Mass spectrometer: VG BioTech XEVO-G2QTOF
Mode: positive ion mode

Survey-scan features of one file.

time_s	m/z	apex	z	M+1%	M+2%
44	242.999	9.7e2	-	-	-
44	356.929	7.7e2	-	-	-
44	726.867	5.3e2	1	72	-
44	500.911	4.7e2	-	-	-
44	287.959	6.8e2	-	-	-
44	870.846	5.4e2	1	62	-
44	315.955	5.3e2	-	-	-
44	453.901	4.6e2	-	-	-
44	525.903	1.1e3	-	-	-
44	228.968	9.0e2	-	-	-
44	243.998	8.9e2	-	-	-
44	754.867	6.4e2	-	-	-
44	841.841	4.6e2	-	-	-
44	74.033	4.4e2	-	-	-
44	186.956	4.4e2	-	-	-
44	756.860	4.3e2	-	-	-
45	584.894	1.1e3	-	-	-
45	288.957	9.2e2	1	32	-
45	697.876	5.5e2	2	63	-
45	337.970	4.5e2	-	-	-
45	219.985	1.1e3	-	-	-
45	265.015	1.0e3	-	-	-
45	66.018	8.0e2	-	-	-
45	271.946	7.5e2	-	-	-
45	243.003	6.3e2	-	-	-
45	414.920	5.3e2	-	-	-
45	496.909	1.1e3	-	-	-
45	582.889	1.1e3	-	-	-
45	613.887	9.6e2	-	-	-
45	755.860	6.6e2	-	-	-
45	753.867	6.4e2	-	-	-
45	287.964	6.0e2	-	-	-
45	297.937	5.2e2	-	-	-
45	100.025	5.2e2	-	-	-
45	754.846	4.5e2	-	-	-
45	696.878	3.7e2	-	-	-
45	583.894	1.1e3	-	-	-
45	185.962	9.5e2	-	-	-
45	451.903	9.4e2	-	-	-
45	157.015	7.7e2	-	-	-
